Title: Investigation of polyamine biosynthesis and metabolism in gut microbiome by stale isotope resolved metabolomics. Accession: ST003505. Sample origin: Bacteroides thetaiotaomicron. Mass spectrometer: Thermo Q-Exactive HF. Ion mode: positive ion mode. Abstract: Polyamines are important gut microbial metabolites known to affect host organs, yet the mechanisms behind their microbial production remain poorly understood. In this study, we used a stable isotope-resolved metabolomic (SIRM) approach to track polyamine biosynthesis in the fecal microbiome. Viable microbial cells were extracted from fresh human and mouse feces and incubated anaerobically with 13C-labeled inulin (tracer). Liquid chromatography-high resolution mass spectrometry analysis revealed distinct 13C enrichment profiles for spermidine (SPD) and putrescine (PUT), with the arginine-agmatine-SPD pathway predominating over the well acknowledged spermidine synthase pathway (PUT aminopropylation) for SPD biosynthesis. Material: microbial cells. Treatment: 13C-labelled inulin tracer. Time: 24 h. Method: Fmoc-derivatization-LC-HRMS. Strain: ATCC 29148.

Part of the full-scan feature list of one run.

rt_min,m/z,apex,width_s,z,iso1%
8.31,172.1099,9.8e5,5,-,-
8.32,761.3867,7.1e6,8,1,53
8.32,406.1608,5.4e6,14,-,-
8.32,418.3893,4.5e6,9,-,-
8.32,165.0701,4.3e6,15,-,-
8.32,958.3130,3.0e6,8,-,-
8.32,128.1071,3.0e6,7,-,-
8.32,91.7989,1.5e6,10,-,-
8.32,526.6930,1.4e6,14,-,-
8.32,635.2246,9.9e5,3,-,-
8.33,415.6365,4.7e6,16,2,37
8.33,735.4021,4.6e6,6,1,45
8.33,623.2387,3.9e6,8,1,42
8.33,415.0632,2.6e6,8,-,-
8.33,429.1236,1.4e6,9,-,-
8.33,105.6996,1.3e6,7,-,-
8.33,484.2262,1.3e6,6,-,-
8.33,501.2026,1.3e6,4,-,-
8.34,329.1495,4.0e6,10,1,32
8.34,86.0970,3.1e6,9,-,-
8.34,331.5981,3.1e6,12,-,-
8.34,412.2593,2.9e6,8,-,-
8.34,407.0687,2.8e6,18,-,-
8.34,367.6019,2.3e6,4,-,-
8.34,783.3680,1.8e6,6,-,-
8.34,105.7016,1.4e6,7,-,-
8.34,365.1725,1.3e6,7,-,-
8.34,605.2962,1.0e6,6,-,-
8.34,651.7490,9.9e5,5,-,-
8.34,126.0471,9.2e5,9,-,-
8.34,685.1524,8.7e5,7,-,-
8.34,679.1627,8.3e5,8,-,-
8.35,350.0795,6.9e6,8,1,22
8.35,734.3988,5.8e6,7,-,-
8.35,648.2023,3.5e6,16,-,-
8.35,268.1332,3.3e6,9,-,-
8.35,304.8732,3.0e6,7,-,-
8.35,179.1069,2.7e6,8,-,-
8.35,390.3576,2.3e6,5,-,-
8.35,366.7962,1.3e6,5,-,-
8.35,741.3625,1.2e6,5,-,-
8.35,279.1591,9.9e5,31,-,-
8.35,548.7341,8.7e5,4,-,-
8.36,88.0399,1.9e6,12,-,-
8.36,276.1707,8.3e5,4,-,-
8.37,514.1949,1.2e6,8,-,-
8.37,174.1232,1.2e6,9,-,-
8.37,654.1920,9.0e5,3,-,-
8.38,677.1579,3.8e6,11,1,43
8.38,685.5159,2.1e6,8,-,-
8.38,135.0805,2.0e6,12,-,-
8.38,242.2843,1.2e6,5,-,-
8.38,417.0602,1.2e6,6,-,-
8.38,290.3149,9.9e5,12,-,-
8.38,654.5033,9.2e5,9,-,-
8.39,324.3389,4.7e6,9,-,-
8.39,302.1499,4.4e6,9,1,22
8.39,478.6655,2.6e6,11,-,-
8.39,500.2448,1.8e6,12,-,-
8.39,959.3164,1.7e6,10,-,-
8.39,439.1177,1.4e6,11,-,-
8.39,389.1540,1.4e6,10,-,-
8.39,887.2949,1.3e6,7,-,-
8.39,972.3003,1.2e6,5,-,-
8.40,331.0964,6.8e6,12,-,-
8.40,205.0572,2.8e6,15,-,-
8.40,652.4961,2.6e6,11,-,-
8.40,179.2507,2.4e6,5,-,-
8.40,384.0529,1.3e6,9,-,-
8.40,656.7293,1.1e6,5,-,-
8.40,179.1294,7.1e5,7,-,-
8.41,346.3315,4.3e6,10,1,29
8.41,650.4890,4.0e6,9,1,43
8.41,684.5131,3.4e6,9,-,-
8.41,682.5059,2.9e6,9,-,-
8.41,680.4996,2.5e6,9,-,-
8.41,579.7124,2.5e6,6,2,70
8.41,681.5026,2.4e6,6,-,-
8.41,326.3455,1.8e6,5,-,-
8.41,690.5330,1.4e6,7,1,41
8.41,452.1478,1.4e6,7,-,-
8.41,189.5600,8.8e5,15,-,-
8.41,393.1806,7.8e5,3,-,-
8.41,479.6463,7.4e5,7,-,-
8.42,593.1861,5.6e6,20,1,51
8.42,686.5198,3.7e6,6,1,53
8.42,178.9208,2.3e6,5,-,-
8.42,325.3422,1.2e6,10,-,-
8.42,443.6558,1.0e6,9,-,-
8.42,262.0839,9.0e5,8,-,-
8.43,317.3154,5.2e6,9,-,-
8.43,332.0996,1.4e6,6,-,-
8.43,653.4995,1.2e6,6,-,-
8.43,606.1402,9.6e5,14,-,-
8.43,636.1922,9.4e5,6,-,-
8.43,102.5096,8.6e5,3,-,-
8.43,627.4270,8.0e5,5,-,-
8.43,480.1998,7.9e5,7,-,-
8.43,319.1441,7.6e5,6,-,-
8.44,562.7203,3.3e6,9,2,77
8.44,500.6694,2.5e6,7,2,69
8.44,683.5092,2.0e6,6,-,-
8.44,350.0694,1.1e6,9,-,-
8.44,507.2032,1.1e6,8,-,-
8.45,101.0601,1.7e6,8,-,-
8.45,442.6554,1.5e6,8,-,-
8.45,177.0328,8.9e5,14,-,-
8.45,705.1882,7.7e5,8,-,-
8.46,467.2176,2.4e6,9,1,27
8.46,179.2533,2.0e6,3,-,-
8.46,162.0762,1.9e6,10,-,-
8.46,196.0520,1.7e6,9,-,-
8.46,269.1690,1.6e6,9,-,-
8.46,675.2281,1.4e6,8,-,-
8.46,744.2968,1.2e6,9,-,-
8.46,442.1727,7.2e5,8,-,-
8.47,407.1645,4.0e6,15,2,31
8.47,813.3168,1.1e6,8,-,-
8.47,119.0898,9.3e5,12,-,-
8.47,289.3114,7.7e5,4,-,-
8.47,465.1611,7.7e5,9,-,-
8.47,180.0816,7.3e5,6,-,-
8.48,443.1598,5.1e6,12,1,30
8.48,466.2609,3.9e6,9,1,19
8.48,689.2167,3.2e6,8,1,40
8.48,242.1863,2.4e6,12,-,-
8.48,357.3556,2.2e6,13,-,-
8.48,486.2364,2.2e6,13,1,32
8.48,179.0996,2.1e6,6,-,-
8.48,371.6535,1.4e6,9,2,39
8.48,358.3315,1.1e6,7,-,-
8.48,169.5484,1.1e6,16,-,-
8.48,380.1407,9.0e5,7,-,-
8.48,514.6803,8.9e5,6,2,58
8.48,180.0797,7.6e5,10,-,-
8.48,745.2989,7.6e5,5,-,-
8.48,388.1438,7.6e5,5,-,-
8.48,210.0678,7.1e5,8,-,-
8.48,502.2094,7.0e5,10,-,-
8.49,344.3160,3.5e6,9,1,26
8.49,448.1868,2.8e6,10,1,43
8.49,345.1122,2.2e6,7,2,38
8.49,400.3784,2.1e6,13,-,-
8.49,296.1645,1.9e6,9,-,-
8.49,394.0737,1.5e6,7,-,-
8.49,182.0238,9.8e5,12,-,-
8.49,225.1599,8.7e5,8,-,-
8.49,342.1112,8.5e5,11,-,-
8.49,541.7039,8.5e5,5,-,-
8.49,703.2579,7.6e5,4,-,-
8.49,524.2334,7.1e5,8,-,-
8.50,362.1363,4.3e6,11,-,-
8.50,178.0521,2.2e6,22,2,14
8.50,309.1016,2.1e6,7,2,39
8.50,490.6998,1.7e6,8,2,75
8.50,464.6594,1.4e6,8,-,-
8.50,526.7114,1.2e6,7,-,-
8.50,357.0756,8.9e5,12,-,-
8.50,261.0719,8.0e5,10,-,-
8.51,371.1517,2.8e6,9,1,19
8.51,439.3569,1.6e6,9,1,47
8.51,378.1108,7.9e5,8,-,-
8.51,387.1105,7.1e5,6,-,-
8.52,428.6476,2.2e6,10,2,62
8.52,145.0189,7.3e5,11,-,-
8.53,90.5264,5.6e6,16,-,-
8.53,169.0467,5.5e6,16,-,-
8.53,98.5125,3.9e6,16,-,-
8.53,120.0238,1.3e6,24,-,-
8.53,388.3422,9.3e5,10,-,-
8.53,541.2024,7.3e5,7,-,-
8.54,102.0342,3.0e6,11,-,-
8.54,272.1176,1.1e6,9,-,-
8.54,111.0205,1.0e6,11,-,-
8.54,167.0128,9.6e5,14,-,-
8.54,81.5212,8.6e5,15,-,-
8.54,195.0806,8.4e5,13,-,-
8.54,182.9852,7.7e5,10,-,-
8.54,283.0470,7.4e5,7,-,-
8.55,439.2228,6.9e6,12,1,29
8.55,457.3675,3.1e6,8,1,32
8.55,113.9640,2.8e6,12,-,-
8.55,154.9903,2.7e6,11,-,-
8.55,328.3211,2.3e6,9,1,23
8.55,318.0918,1.4e6,19,-,-
8.55,359.1179,8.3e5,10,-,-
8.55,243.1339,7.4e5,16,-,-
8.56,140.9972,2.1e6,11,-,-
8.56,367.1178,2.1e6,7,1,30
8.56,393.1466,1.0e6,6,-,-
8.57,102.0134,1.2e6,19,-,-
8.57,323.0877,1.0e6,15,-,-
8.58,463.6518,2.9e6,4,2,67
8.58,673.2121,1.7e6,4,1,41
8.58,499.6613,1.3e6,3,2,66
8.58,180.0851,1.1e6,4,-,-
8.58,189.0395,8.9e5,6,-,-
8.59,427.6410,6.9e6,5,2,52
8.59,687.2008,1.6e6,5,1,53
8.59,94.0455,1.1e6,12,-,-
8.59,547.1879,8.1e5,3,2,69
8.59,391.2843,7.2e5,12,-,-
8.60,143.0396,4.9e6,15,-,-
8.60,344.1043,3.8e6,5,2,34
8.60,619.2016,3.6e6,5,1,37
8.60,111.0394,3.5e6,14,-,-
8.60,530.2259,2.1e6,6,1,31
8.60,615.1803,1.3e6,5,1,55
8.60,130.0081,1.2e6,15,-,-
8.60,97.9918,1.0e6,19,-,-
8.60,123.0405,9.6e5,9,-,-
8.60,442.1651,8.3e5,4,-,-
8.60,420.1699,7.3e5,6,2,79
8.61,508.2443,6.9e6,13,1,35
8.61,476.6592,5.7e6,5,2,59
8.61,512.6701,3.4e6,4,2,70
8.61,247.0866,3.3e6,12,-,-
8.61,417.1121,1.7e6,11,1,34
8.61,681.2356,1.4e6,4,2,85
8.61,468.6704,1.2e6,4,1,48
8.61,344.3523,1.2e6,11,-,-
8.61,579.2811,1.1e6,10,-,-
8.62,588.7355,8.0e5,9,2,113
8.63,477.6632,1.1e6,6,-,-
8.63,441.0787,1.0e6,8,-,-
8.64,610.7302,1.2e6,6,-,-
8.64,621.4257,9.5e5,7,-,-
8.64,469.1721,8.2e5,5,2,72
8.65,600.2698,1.1e6,9,-,-
8.65,432.2284,8.3e5,8,-,-
8.66,116.0745,3.8e6,8,-,-
8.66,116.0778,1.3e6,9,-,-
8.66,484.1868,1.2e6,9,-,-
8.66,552.2700,9.8e5,8,-,-
8.66,657.4567,9.0e5,8,-,-
8.67,517.6894,3.4e6,16,1,40
8.67,304.8674,1.9e6,4,-,-
8.67,296.1551,1.0e6,11,-,-
8.67,863.3088,9.2e5,9,-,-
8.68,338.1144,5.4e6,11,-,-
8.68,116.0657,2.1e6,4,-,-
8.68,304.8765,2.0e6,8,-,-
8.68,160.0524,2.0e6,9,-,-
8.68,411.1912,1.9e6,10,-,-
8.68,338.1762,1.4e6,11,-,-
8.68,677.2835,1.1e6,5,-,-
8.68,77.1381,9.2e5,11,-,-
8.68,158.0392,8.6e5,10,-,-
8.68,651.4366,7.8e5,11,-,-
8.69,737.1830,2.1e6,12,1,52
8.69,719.2335,1.4e6,18,-,-
8.69,213.1386,1.2e6,10,-,-
8.69,611.2320,1.1e6,8,-,-
8.69,534.2595,9.8e5,11,-,-
8.69,372.1212,8.7e5,10,-,-
8.69,474.2212,7.5e5,8,-,-
8.69,77.4711,7.3e5,12,-,-
8.70,714.2202,7.0e6,14,1,31
8.70,635.4417,5.2e6,9,1,62
8.70,696.2471,3.1e6,10,2,58
8.70,527.1822,2.4e6,15,-,-
8.70,332.1281,2.2e6,7,-,-
8.70,292.1332,2.1e6,9,-,-
8.70,446.2072,1.8e6,10,-,-
8.70,224.1282,1.7e6,10,-,-
8.70,336.3452,1.6e6,10,-,-
8.70,339.9458,1.4e6,9,-,-
8.70,154.0499,9.7e5,8,-,-
8.70,399.1217,9.4e5,8,-,-
8.70,531.6783,7.7e5,4,-,-
8.70,743.2155,7.4e5,7,-,-
8.70,653.4432,7.4e5,9,-,-
8.71,383.1962,5.2e6,12,1,35
8.71,378.0909,2.6e6,13,-,-
8.71,343.1551,2.4e6,10,-,-
8.71,84.5333,2.2e6,11,-,-
8.71,358.1284,2.1e6,8,-,-
8.71,376.3133,1.6e6,19,2,69
8.71,84.5349,1.6e6,10,-,-
8.71,117.0679,1.5e6,10,-,-
8.71,165.0772,1.3e6,7,-,-
8.71,171.0708,1.1e6,7,-,-
8.71,230.0747,1.0e6,19,-,-
8.71,741.1800,9.7e5,9,-,-
8.71,77.1939,9.4e5,11,-,-
8.71,110.6402,7.6e5,16,-,-
8.71,874.7879,7.5e5,6,2,148
8.71,78.0886,7.2e5,12,-,-
8.72,142.0499,5.1e6,10,-,-
8.72,675.2696,3.3e6,7,1,36
8.72,222.1125,8.8e5,15,-,-
8.72,700.2626,7.8e5,5,-,-
8.73,355.1653,5.8e6,11,1,27
8.73,259.0900,3.0e6,7,-,-
8.73,77.1367,1.5e6,10,-,-
8.73,121.0876,1.4e6,9,-,-
8.73,639.4544,1.2e6,4,-,-
8.73,718.2132,9.8e5,10,-,-
8.73,173.0922,8.9e5,6,-,-
8.73,219.0682,8.9e5,8,-,-
8.74,338.1192,4.8e6,10,-,-
8.74,692.2963,4.7e6,10,1,42
8.74,179.0776,4.5e6,8,-,-
8.74,271.1117,3.0e6,11,-,-
8.74,116.0661,2.2e6,5,-,-
8.74,301.3205,1.6e6,9,-,-
8.74,638.4516,1.4e6,5,-,-
8.74,179.0683,1.1e6,12,-,-
8.74,210.0630,1.1e6,12,-,-
8.74,862.8085,8.4e5,6,3,121
8.75,302.3237,2.0e6,9,-,-
8.75,161.0576,1.4e6,12,-,-
8.75,739.1812,1.3e6,11,-,-
8.75,176.0626,1.0e6,10,-,-
8.76,373.1521,4.9e6,9,-,-
8.76,129.1024,4.4e6,10,-,-
8.76,542.2289,2.1e6,11,-,-
8.76,700.7590,2.0e6,7,2,69
8.76,160.0683,1.7e6,6,-,-
8.76,77.1925,1.3e6,10,-,-
8.76,706.2224,1.2e6,10,2,90
8.76,425.2073,1.1e6,11,-,-
8.76,194.1177,1.1e6,15,-,-
8.76,304.3306,9.2e5,10,-,-
8.76,527.6754,9.2e5,12,-,-
8.76,686.7558,9.2e5,15,-,-
8.76,294.1389,8.8e5,10,-,-
8.76,391.1896,8.0e5,4,-,-
8.76,191.0854,7.9e5,4,-,-
8.76,379.0957,7.4e5,11,-,-
8.77,300.3172,6.4e6,10,-,-
8.77,304.8703,2.7e6,6,-,-
8.77,518.1905,2.3e6,19,-,-
8.77,422.1372,1.2e6,18,-,-
8.77,492.1525,8.2e5,4,-,-
8.77,475.1713,8.2e5,17,-,-
8.77,450.2387,8.1e5,9,-,-
8.77,469.1794,2.2e6,9,-,-
8.77,532.1940,1.5e6,8,2,80
8.77,84.0814,1.1e6,10,-,-
8.77,160.0718,8.9e5,7,-,-
8.77,726.3472,7.2e5,9,-,-
8.78,389.1262,1.2e6,6,-,-
8.78,374.1556,1.0e6,10,-,-
8.78,284.3313,8.5e5,6,-,-
8.78,207.0588,7.9e5,14,-,-
8.79,421.1337,3.3e6,25,-,-
8.79,459.1549,2.9e6,9,1,37
8.79,419.1730,2.7e6,7,-,-
8.79,491.1484,2.0e6,18,-,-
8.79,731.1931,1.7e6,18,-,-
8.79,179.2215,1.6e6,4,-,-
8.79,304.8754,1.6e6,6,-,-
8.79,327.3367,1.5e6,10,-,-
8.79,178.9475,1.3e6,5,-,-
8.79,188.5468,1.3e6,23,-,-
8.79,441.0788,1.2e6,16,-,-
8.79,338.4921,1.1e6,6,-,-
8.79,116.1420,9.4e5,4,-,-
8.79,543.2320,9.3e5,8,-,-
8.79,348.1223,9.0e5,4,-,-
8.79,710.2830,8.9e5,5,-,-
8.79,337.7803,8.3e5,4,-,-
8.79,219.0682,8.1e5,11,-,-
8.79,166.0732,8.0e5,6,-,-
8.79,178.9202,7.7e5,4,-,-
8.79,380.1073,7.4e5,13,-,-
8.79,538.2137,7.2e5,5,-,-
8.80,415.2114,1.9e6,8,-,-
8.80,159.1493,1.4e6,8,-,-
8.80,688.2426,1.3e6,7,1,57
8.80,364.1447,1.2e6,6,-,-
8.80,586.1857,1.0e6,7,2,57
8.80,686.2539,9.6e5,7,-,-
8.81,217.0459,4.6e6,29,-,-
8.81,206.5571,3.8e6,17,-,-
8.81,197.5518,2.4e6,26,-,-
8.81,384.2272,1.9e6,9,-,-
8.81,312.1593,1.3e6,9,-,-
8.81,308.1644,9.9e5,8,-,-
8.82,229.5730,3.4e6,15,-,-
8.82,398.1176,2.9e6,25,1,24
8.82,405.2057,1.7e6,8,1,40
8.82,205.5380,1.6e6,23,-,-
8.82,104.0710,1.5e6,7,-,-
8.83,212.0650,8.4e5,7,-,-
8.83,218.0462,8.4e5,8,-,-
8.83,358.6296,7.2e5,15,-,-
8.84,196.0758,6.8e6,9,1,16
8.84,699.3382,2.1e6,8,1,43
8.84,201.5723,1.4e6,19,-,-
8.84,351.1120,1.4e6,10,2,58
8.84,688.7450,1.1e6,5,-,-
8.84,182.0814,9.1e5,6,-,-
8.84,404.1492,7.6e5,7,-,-
8.86,287.0745,1.0e6,7,-,-
8.86,188.5520,9.0e5,7,-,-
8.86,522.2600,8.0e5,11,-,-
8.86,278.5837,7.1e5,4,-,-
8.87,394.0959,1.4e6,30,1,24
